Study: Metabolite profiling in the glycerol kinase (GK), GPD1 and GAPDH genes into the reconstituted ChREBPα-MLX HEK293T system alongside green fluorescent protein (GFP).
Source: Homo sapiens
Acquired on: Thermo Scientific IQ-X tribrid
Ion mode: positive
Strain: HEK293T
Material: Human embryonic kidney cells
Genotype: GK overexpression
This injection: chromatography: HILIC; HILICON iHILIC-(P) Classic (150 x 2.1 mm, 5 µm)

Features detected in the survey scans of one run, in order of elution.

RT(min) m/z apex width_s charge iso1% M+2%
1.50 331.205 3.2e5 4 - - -
1.50 281.115 2.8e5 4 - - -
1.50 101.071 2.3e5 7 - - -
1.50 112.087 1.9e5 4 - - -
1.50 98.071 1.4e5 9 - - -
1.50 112.896 9.8e4 6 - - -
1.50 165.114 9.6e4 15 - - -
1.50 337.105 9.0e4 7 - - -
1.50 351.121 5.9e4 6 - - -
1.50 288.127 5.7e4 10 - - -
1.52 224.128 2.8e5 7 - - -
1.52 263.126 2.7e5 7 - - -
1.52 260.186 1.9e5 7 - - -
1.52 197.154 1.9e5 6 - - -
1.52 311.090 1.6e5 7 - - -
1.52 325.105 1.3e5 7 - - -
1.52 267.100 1.3e5 7 - - -
1.52 339.157 1.3e5 6 - - -
1.52 309.110 1.2e5 7 - - -
1.52 295.116 1.2e5 9 - - -
1.52 266.056 1.1e5 12 - - -
1.52 309.132 1.0e5 9 - - -
1.52 187.097 7.1e4 10 - - -
1.52 369.132 6.7e4 7 - - -
1.52 299.090 5.7e4 7 - - -
1.52 330.137 5.6e4 7 - - -
1.52 321.132 5.2e4 7 - - -
1.55 248.149 4.2e5 6 - - -
1.55 231.123 2.1e5 6 - - -
1.55 269.079 1.9e5 6 - - -
1.55 185.117 1.8e5 7 - - -
1.55 297.074 1.8e5 7 - - -
1.55 262.075 1.3e5 6 - - -
1.55 129.091 1.1e5 7 - - -
1.55 310.165 8.7e4 6 - - -
1.55 242.147 8.3e4 7 - - -
1.55 270.134 7.0e4 9 - - -
1.55 314.106 6.2e4 6 - - -
1.55 281.100 6.0e4 7 - - -
1.55 388.179 4.6e4 6 - - -
